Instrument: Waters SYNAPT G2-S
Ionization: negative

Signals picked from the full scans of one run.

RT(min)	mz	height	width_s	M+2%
10.87	141.924	5.4e2	44	-
10.87	720.763	4.6e2	25	-
10.87	668.772	4.1e2	44	-
10.87	778.738	4.1e2	68	-
10.87	364.860	3.0e2	63	-
10.87	244.976	2.6e2	76	-
10.87	172.957	1.7e2	64	-
10.93	129.976	6.5e2	40	-
10.93	558.800	4.5e2	84	-
10.93	201.857	3.4e2	23	-
10.93	432.845	3.1e2	40	-
10.93	338.864	2.8e2	28	-
10.93	766.758	2.4e2	44	-
10.93	182.951	1.5e2	44	-
10.99	568.826	1.5e3	79	-
10.99	736.747	6.1e2	31	-
10.99	308.915	4.6e2	108	-
10.99	584.810	4.1e2	36	-
10.99	705.806	2.9e2	64	-
10.99	537.885	2.9e2	68	-
10.99	168.989	2.0e2	40	-
10.99	832.661	1.7e2	44	-
11.06	544.826	4.5e2	152	-
11.06	726.713	2.0e2	25	-
11.06	578.776	1.8e2	36	-
11.06	165.979	1.6e2	44	-
11.12	764.762	4.0e2	25	-
11.12	778.724	3.8e2	28	-
11.12	196.025	3.8e2	188	-
11.12	538.882	3.3e2	96	-
11.12	271.064	3.0e2	112	-
11.12	834.712	2.4e2	23	-
11.12	213.037	2.1e2	168	-
11.12	296.888	1.7e2	53	-
11.12	518.815	1.6e2	92	-
11.20	296.873	2.9e2	112	-
11.20	836.703	2.6e2	28	-
11.20	843.747	2.4e2	31	-
11.20	341.195	2.3e2	41	-
11.20	256.902	2.1e2	31	-
11.20	521.912	2.0e2	48	-
11.20	264.965	2.0e2	31	-
11.26	652.789	9.2e2	64	-
11.26	334.920	4.5e2	81	-
11.26	822.713	2.1e2	28	-
11.34	170.944	6.2e2	181	-
11.34	569.834	4.3e2	28	-
11.34	407.185	3.7e2	31	-
11.34	333.925	3.4e2	163	-
11.34	324.890	3.3e2	231	-
11.34	810.828	1.6e2	36	-
11.39	560.797	3.4e2	92	-
11.39	353.200	3.0e2	96	-
11.39	365.138	2.4e2	28	-
11.39	689.834	2.3e2	71	-
11.45	486.865	5.1e2	84	-
11.45	810.676	1.8e2	51	-
11.45	386.941	1.5e2	41	-
11.45	768.701	1.2e2	23	-
11.53	606.871	3.2e2	61	-
11.53	834.749	1.7e2	51	-
11.53	815.774	1.7e2	76	-
11.53	294.180	1.5e2	41	-
11.59	764.755	4.3e2	44	-
11.59	790.755	2.7e2	31	-
11.59	172.942	1.9e2	125	-
11.59	754.728	1.8e2	44	-
11.67	812.685	2.1e2	36	-
11.67	532.782	1.7e2	41	-
11.67	673.857	1.4e2	36	-
11.72	810.741	1.9e2	48	-
11.72	197.993	1.6e2	48	-
11.80	824.810	8.7e2	44	-
11.80	401.911	4.6e2	72	-
11.80	489.278	4.6e2	33	-
11.80	292.986	4.2e2	68	-
11.80	642.764	3.7e2	112	-
11.80	788.744	3.5e2	15	-
11.80	816.780	2.9e2	36	-
11.80	246.038	2.9e2	180	-
11.80	382.234	2.3e2	40	-
11.80	100.926	1.9e2	48	-
11.80	837.731	1.9e2	23	-
11.86	239.067	4.1e2	68	-
11.86	806.746	3.6e2	41	-
11.86	670.762	3.5e2	40	-
11.86	805.744	3.5e2	92	-
11.86	721.778	3.2e2	48	-
11.86	502.846	2.7e2	41	-
11.86	789.783	2.6e2	36	-
11.86	705.817	2.5e2	20	-
11.86	658.735	2.3e2	36	-
11.86	492.818	2.0e2	44	-
11.86	516.823	1.9e2	25	-
11.92	364.868	4.6e2	53	-
11.92	656.885	3.4e2	40	-
11.92	470.890	2.4e2	23	-
11.92	224.999	2.2e2	64	-
11.92	821.714	2.2e2	48	-
11.92	510.880	2.1e2	56	-
11.92	596.837	2.0e2	44	-
12.00	846.722	5.1e2	56	-
12.00	341.003	2.8e2	97	-
12.00	376.950	2.3e2	28	-
12.00	706.814	2.1e2	25	-
12.00	145.049	1.6e2	28	-
12.00	327.127	1.5e2	43	-
12.05	381.230	1.1e3	36	-
12.05	240.928	6.1e2	84	-
12.05	712.745	5.2e2	107	-
12.05	350.893	4.8e2	93	-
12.05	434.852	2.9e2	51	-
12.05	654.795	2.8e2	35	-
12.05	417.888	2.3e2	49	-
12.05	810.688	2.3e2	76	-
12.05	792.762	1.2e2	25	-
12.13	736.751	8.7e2	59	-
12.13	668.772	3.6e2	33	-
12.13	128.035	2.1e2	184	-
12.13	532.790	2.0e2	28	-
12.19	389.162	4.1e2	28	-
12.19	196.025	3.4e2	68	-
12.19	282.907	2.4e2	81	-
12.19	825.804	2.2e2	77	-
12.19	364.857	1.4e2	28	-
12.27	280.907	1.1e3	112	-
12.27	317.951	4.6e2	61	-
12.27	197.963	2.6e2	92	-
12.27	137.893	2.5e2	84	-
12.27	843.747	1.6e2	28	-
12.33	764.763	4.4e2	68	-
12.33	408.853	3.5e2	36	-
12.33	847.719	2.2e2	33	-
12.33	434.857	1.6e2	48	-
12.33	528.893	1.6e2	48	-
12.39	135.895	4.6e2	124	-
12.39	132.901	4.5e2	31	-
12.39	233.972	3.2e2	84	-
12.39	840.731	2.7e2	28	-
12.39	724.868	2.0e2	48	-
12.39	721.786	2.0e2	35	-
12.39	167.034	1.9e2	51	-
12.39	801.729	1.8e2	25	-
12.39	812.685	1.6e2	31	-
12.46	762.767	3.9e2	20	-
12.46	516.822	3.5e2	20	-
12.46	569.836	3.4e2	41	-
12.46	263.961	3.1e2	59	-
12.46	823.752	2.5e2	28	-
12.46	747.786	1.4e2	59	-
12.52	560.799	3.8e2	81	-
12.52	265.938	3.0e2	107	-
12.52	841.770	2.8e2	40	-
12.52	294.181	2.6e2	48	-
12.60	187.098	3.2e2	88	-
12.60	256.903	2.7e2	64	-
12.60	165.979	2.6e2	31	-
12.60	448.834	1.9e2	53	-
12.66	213.015	7.8e2	160	-
12.66	710.749	6.1e2	56	-
12.66	712.751	3.9e2	36	-
12.66	492.811	2.5e2	20	-
12.66	376.946	2.5e2	33	-
12.66	144.045	2.3e2	124	-
12.66	794.786	1.8e2	20	-
12.66	154.997	1.5e2	43	-
12.66	585.813	1.5e2	31	-
12.74	820.710	6.8e2	35	-
12.74	678.810	2.7e2	28	-
12.74	531.103	2.1e2	41	-
12.79	502.841	4.9e2	63	-
12.79	349.910	3.8e2	31	-
12.79	314.165	2.7e2	23	-
12.79	197.990	2.6e2	28	-
12.79	271.066	2.5e2	31	-
12.79	270.878	2.1e2	15	-
12.79	817.742	2.0e2	28	-
12.79	181.002	1.5e2	28	-
12.85	279.163	1.3e3	28	-
12.85	474.840	5.7e2	88	-
12.85	121.029	3.4e2	188	-
12.85	360.972	3.4e2	44	-
12.85	740.833	2.2e2	23	-
12.85	118.928	2.1e2	56	-
12.85	165.042	1.5e2	40	-
12.85	114.935	1.5e2	40	-
12.93	321.209	1.2e3	35	-
12.93	425.257	4.9e2	40	-
12.93	209.080	4.4e2	240	-
12.93	670.763	3.4e2	40	-
12.93	444.890	2.4e2	36	-
12.93	828.731	1.9e2	51	-
12.99	128.960	6.2e2	109	-
12.99	515.127	3.7e2	36	-
12.99	490.815	3.3e2	71	-
12.99	377.160	3.2e2	16	-
12.99	831.754	2.8e2	23	-
12.99	364.859	2.3e2	32	-
12.99	142.051	1.2e2	36	-
13.07	136.892	1.5e3	229	-
13.07	684.740	5.2e2	28	-
13.07	338.866	4.6e2	51	-
13.07	796.709	4.6e2	36	-
13.07	728.719	3.6e2	60	-
13.07	246.038	3.4e2	28	-
13.07	356.161	2.8e2	77	-
13.07	417.882	2.3e2	61	-
13.07	168.031	2.2e2	51	-
13.13	746.789	6.2e2	153	-
13.13	726.723	3.4e2	124	-
13.13	752.716	3.2e2	56	-
13.13	791.766	3.0e2	99	-
13.13	836.688	2.7e2	168	-
13.13	142.996	2.5e2	100	-
13.13	838.732	2.5e2	23	-
13.13	433.869	2.0e2	25	-
13.13	421.227	1.6e2	25	-
13.21	432.855	1.2e3	88	-
13.21	778.732	8.8e2	15	-
13.21	628.785	6.3e2	45	-
13.21	848.765	6.1e2	12	-
13.21	558.800	5.2e2	36	-
13.21	265.948	5.2e2	28	-
13.21	333.937	4.9e2	16	-
13.21	600.775	4.8e2	91	-
13.21	125.928	4.8e2	33	-
13.21	586.799	4.1e2	15	-
13.21	250.144	3.9e2	91	-
13.21	183.012	3.7e2	48	-
13.21	337.204	3.5e2	56	-
13.21	815.761	3.3e2	25	-
13.21	809.753	3.2e2	16	-
13.21	392.873	3.0e2	37	-
13.21	807.777	3.0e2	32	-
13.21	491.358	2.9e2	144	-
13.21	444.935	1.9e2	40	-
13.26	814.770	1.5e3	12	-
13.26	722.775	1.4e3	12	-
13.26	841.779	1.4e3	12	-
13.26	762.760	1.2e3	20	-
13.26	196.947	1.1e3	48	-
13.26	638.815	1.1e3	23	-
13.26	374.904	1.0e3	20	-
13.26	694.773	1.0e3	15	-
13.26	129.975	1.0e3	48	-
13.26	351.219	1.0e3	28	-
13.26	789.767	9.4e2	15	-
13.26	626.787	9.1e2	43	-
13.26	570.829	8.9e2	15	-
13.26	334.919	8.6e2	12	-
13.26	542.826	8.6e2	28	-
13.26	806.734	8.4e2	20	-
13.26	470.896	8.3e2	15	-
13.26	460.863	8.1e2	20	-
13.26	820.716	8.0e2	23	-
13.26	668.763	8.0e2	68	-
13.26	773.795	7.6e2	20	-
13.26	654.789	7.0e2	15	-
13.26	254.905	6.7e2	40	-
13.26	794.709	6.4e2	20	-
13.26	418.881	6.1e2	15	-
13.26	612.808	5.6e2	20	-
13.26	748.785	5.5e2	48	-
13.26	738.750	5.2e2	88	-
13.26	447.141	3.9e2	40	-
13.26	754.722	3.9e2	61	-
13.26	838.689	3.8e2	32	-
13.32	458.866	8.1e2	76	-
13.32	376.903	3.5e2	36	-
13.32	653.797	3.3e2	101	-
13.40	146.923	1.4e3	20	-
13.40	102.933	1.2e3	12	-
13.40	339.197	9.4e2	28	-
13.40	476.834	7.3e2	15	-
13.40	410.861	5.3e2	33	-
13.40	526.845	3.7e2	28	-
13.46	135.971	9.5e2	24	-
13.46	136.863	9.1e2	28	-
13.46	175.960	8.1e2	20	-
13.46	316.870	7.8e2	20	-
13.46	129.936	6.3e2	16	-
13.46	388.871	4.2e2	28	-
13.46	390.871	4.2e2	16	-
13.46	136.910	3.2e2	20	-
13.46	345.865	2.8e2	20	-
13.54	224.061	9.9e2	16	-
13.54	184.876	9.2e2	16	-
13.54	186.875	6.8e2	13	-
13.54	149.995	6.7e2	35	-
13.54	156.894	5.3e2	20	-
13.54	336.857	4.9e2	20	-
13.54	358.843	2.4e2	53	-
13.54	106.005	1.6e2	37	-
13.60	168.989	1.0e3	23	-
13.60	261.850	9.7e2	15	-
13.60	229.875	6.6e2	48	-
13.60	279.614	6.3e2	16	-
13.60	173.871	5.9e2	20	-
13.60	238.077	5.7e2	16	-
13.60	250.840	3.7e2	28	-
13.60	392.846	3.7e2	28	-
13.60	187.881	3.1e2	28	-
13.60	176.959	1.9e2	41	-
13.68	135.902	8.1e2	28	-
13.68	294.830	7.2e2	41	-
13.68	618.783	5.0e2	33	-
13.68	379.818	3.8e2	28	-
13.68	339.827	3.2e2	43	-
13.68	573.786	3.1e2	20	-
13.68	437.813	2.7e2	44	-
13.68	452.812	1.7e2	36	-
13.73	307.855	1.3e3	31	22
13.73	143.935	1.2e3	28	-
13.73	149.908	1.2e3	33	-
13.73	492.804	1.0e3	33	-
13.73	350.858	1.0e3	24	-
13.73	263.865	1.0e3	28	-
13.73	418.844	8.1e2	28	-
13.73	323.854	7.6e2	39	-
13.73	191.936	6.9e2	28	-
13.73	241.900	6.4e2	75	-
13.73	359.870	6.1e2	36	-
13.73	279.858	5.5e2	20	-
13.73	193.917	4.7e2	33	-
13.73	152.923	4.6e2	35	-
13.73	443.829	4.4e2	40	-
13.73	375.843	4.2e2	20	-
13.73	162.933	4.0e2	28	-
13.73	148.900	3.7e2	48	-
13.73	410.812	3.6e2	28	-
13.73	260.862	3.5e2	20	-
13.73	137.899	3.3e2	48	-
13.73	311.833	3.1e2	31	-
13.73	401.832	2.4e2	48	-
13.73	281.853	2.3e2	20	-
13.73	221.876	2.2e2	20	-
13.73	222.844	2.1e2	48	-
13.73	486.831	2.0e2	20	-
13.73	349.848	2.0e2	52	-
13.79	488.827	1.3e3	33	-
13.79	240.904	1.2e3	56	-
13.79	211.908	8.8e2	48	-
13.79	117.936	7.6e2	39	-
13.79	605.755	7.4e2	24	-
13.79	395.780	7.4e2	23	-
13.79	218.868	6.7e2	24	-
13.79	206.973	6.1e2	48	-
13.79	166.910	5.7e2	56	-
13.79	217.860	5.7e2	28	-
13.79	463.768	5.4e2	20	-
13.79	495.741	5.3e2	28	-
13.79	354.835	5.3e2	39	-
13.79	391.842	5.2e2	28	-
13.79	346.840	5.1e2	23	-
13.79	233.930	5.0e2	39	-
13.79	582.772	4.7e2	28	-
13.79	469.780	4.5e2	20	-
13.79	285.908	3.7e2	36	-
13.79	178.977	3.6e2	36	-
13.79	576.757	3.4e2	56	-
13.79	388.802	3.4e2	36	-
13.79	369.859	2.6e2	33	-
13.79	416.841	2.5e2	28	-
13.79	537.764	2.4e2	28	-
13.79	330.846	2.3e2	28	-
13.79	199.941	2.2e2	69	-
13.79	508.775	2.1e2	35	-
13.79	591.722	1.9e2	23	-
13.79	203.904	1.8e2	39	-
13.87	163.941	1.1e3	33	-
13.87	278.853	9.4e2	28	-
13.87	556.813	7.3e2	23	-
13.87	237.907	6.2e2	31	-
13.87	307.889	5.7e2	48	-
13.87	624.802	5.5e2	48	-
13.87	428.793	5.3e2	52	-
13.87	459.830	4.8e2	24	-
13.87	244.880	3.8e2	43	-
13.87	673.742	3.8e2	20	-
13.87	531.753	3.5e2	24	-
13.87	190.873	3.4e2	23	-
13.87	550.797	3.3e2	36	-
13.87	486.787	3.2e2	35	-
13.87	478.770	3.1e2	31	-
13.87	357.870	3.1e2	35	-
13.87	407.815	3.0e2	28	-
13.87	563.726	3.0e2	16	-
13.87	393.784	2.7e2	23	-
13.87	279.864	2.4e2	33	-
13.87	686.775	1.4e2	15	-
13.93	236.928	6.9e2	39	-
13.93	427.857	6.4e2	31	-
13.93	196.913	4.7e2	44	-
13.93	312.840	3.6e2	24	-
13.93	205.935	3.4e2	33	-
13.93	392.779	3.3e2	31	-
13.93	244.887	3.2e2	39	-
13.93	595.696	3.2e2	31	-
13.93	673.675	2.6e2	20	-
13.93	496.781	2.6e2	43	-
